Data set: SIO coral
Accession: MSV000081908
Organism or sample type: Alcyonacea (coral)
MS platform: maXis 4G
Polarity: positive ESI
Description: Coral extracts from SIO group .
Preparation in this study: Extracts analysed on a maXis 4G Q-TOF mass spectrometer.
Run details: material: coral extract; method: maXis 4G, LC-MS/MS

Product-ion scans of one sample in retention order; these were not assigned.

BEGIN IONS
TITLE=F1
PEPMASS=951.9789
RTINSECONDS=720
263.0613 6
460.4731 4
537.3897 6
573.4632 4
585.4453 8
591.5610 7
592.5778 10
597.4610 4
599.4663 5
607.6246 6
611.3949 11
611.4863 29
612.4822 12
613.4843 39
614.4427 8
614.4860 16
615.4881 8
645.5239 5
653.5260 6
670.5235 42
671.5355 100
672.5342 64
673.5338 91
674.5418 39
675.5431 14
872.0385 4
943.7460 6
948.1580 6
949.7581 4
949.9764 37
951.9849 27
END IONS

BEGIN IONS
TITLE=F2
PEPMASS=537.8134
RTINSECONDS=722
536.5526 18
536.8533 19
536.8970 35
537.8154 100
537.8830 30
END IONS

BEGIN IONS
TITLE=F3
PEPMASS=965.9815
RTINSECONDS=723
549.5325 6
563.4389 7
565.4368 6
581.4487 5
584.4687 4
594.4537 7
596.4702 6
607.5682 7
609.4722 7
611.4680 10
619.4536 7
621.4514 4
627.4899 9
628.4857 6
629.4850 14
637.4761 15
638.4830 6
639.4791 25
640.4823 13
655.5120 8
669.5167 100
670.5216 42
671.5167 97
671.5975 4
671.6134 5
672.5219 23
673.5287 6
686.5242 12
687.5371 30
688.5377 18
689.5383 35
690.5446 6
947.9583 6
948.9714 5
949.9618 12
965.9805 67
END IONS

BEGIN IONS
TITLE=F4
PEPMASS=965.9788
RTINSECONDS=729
503.4786 8
533.5131 8
549.5383 12
564.4269 9
589.5590 9
593.4622 11
593.5839 12
607.5692 15
608.5776 16
609.4594 11
613.4735 8
615.4669 9
627.4813 22
629.4843 22
637.4758 22
638.4719 8
639.4748 37
647.7896 9
656.4971 9
669.5180 100
670.5184 29
671.5173 74
672.5257 27
686.5305 22
687.4393 10
687.5383 67
688.5363 51
689.5356 70
689.6163 10
690.5457 26
887.0312 9
950.9501 9
963.2281 11
964.1093 10
964.1619 11
965.9795 64
END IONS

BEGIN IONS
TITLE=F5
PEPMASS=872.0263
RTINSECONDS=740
117.1507 5
492.5059 6
533.5342 34
533.6382 9
534.5341 24
535.5472 6
575.5635 5
592.5783 24
593.5165 6
593.5818 100
594.4949 5
594.5907 39
595.5901 6
870.1412 5
872.0309 47
END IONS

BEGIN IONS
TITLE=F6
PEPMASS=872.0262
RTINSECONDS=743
533.5307 51
534.5358 20
592.5747 41
593.5828 100
594.5855 41
595.5932 11
872.0256 90
END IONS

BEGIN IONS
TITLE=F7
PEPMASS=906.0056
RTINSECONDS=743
402.1987 6
450.3641 7
458.4445 6
460.4671 15
492.5037 7
494.4570 6
505.5056 7
516.5148 6
519.5063 8
520.5252 6
521.5138 7
531.5077 5
549.5499 6
567.5055 47
568.5138 36
569.5064 15
570.5139 16
576.5720 6
582.5392 5
591.5718 13
592.5767 6
593.5856 6
606.5962 7
626.4759 7
626.5518 69
627.4819 10
627.5621 100
628.5648 56
629.5642 29
630.5607 7
636.6469 6
661.6542 11
662.6471 6
887.0257 5
904.0232 13
906.0042 60
END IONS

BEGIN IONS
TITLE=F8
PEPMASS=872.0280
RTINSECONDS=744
533.5307 43
534.5347 19
535.5392 6
592.5754 41
593.5836 100
594.5876 28
595.5893 7
872.0262 71
END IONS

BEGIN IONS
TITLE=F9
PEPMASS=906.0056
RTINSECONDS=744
567.5096 65
568.5165 17
568.6174 4
569.5085 31
570.5149 9
571.5146 4
591.5745 5
626.4959 4
626.5539 47
627.5625 100
627.7350 5
628.5615 33
629.5634 37
630.5632 12
904.0386 5
906.0065 49
END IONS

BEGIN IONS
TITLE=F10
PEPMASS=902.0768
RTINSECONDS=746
493.4301 5
539.4766 4
567.5099 100
568.5092 14
575.5793 4
607.6041 5
611.5192 4
626.5546 41
627.5624 91
627.6400 5
628.5685 25
900.0769 4
END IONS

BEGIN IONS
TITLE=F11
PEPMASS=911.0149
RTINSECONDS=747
494.4334 4
495.4373 8
531.5027 5
567.5106 33
568.5146 48
569.5098 68
570.5126 39
571.5174 9
601.5497 4
626.5544 19
627.5615 79
627.7020 4
628.5604 100
629.5620 89
630.5666 34
631.5670 12
906.0071 5
907.0095 38
908.0061 83
909.0129 47
END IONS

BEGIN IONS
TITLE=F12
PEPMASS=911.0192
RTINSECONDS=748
493.4403 5
495.4317 5
567.5086 28
568.5144 42
569.5105 70
570.5104 30
571.5165 9
626.5527 17
627.5610 47
628.4763 5
628.5596 92
629.4592 5
629.5609 100
630.5667 45
631.5702 8
905.9995 6
906.8607 4
907.0086 69
908.0067 76
909.0118 47
911.0215 8
END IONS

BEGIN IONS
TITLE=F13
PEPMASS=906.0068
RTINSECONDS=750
567.5117 75
568.5142 25
569.5113 23
570.5131 8
626.5557 49
627.5634 100
628.5654 43
629.5623 32
630.5670 11
906.0059 73
END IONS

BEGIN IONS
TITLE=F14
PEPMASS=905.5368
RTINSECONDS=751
567.2164 70
568.2192 26
569.2150 21
570.2187 7
626.2295 44
627.2372 100
628.2377 44
629.2344 34
630.2377 9
905.5363 75
END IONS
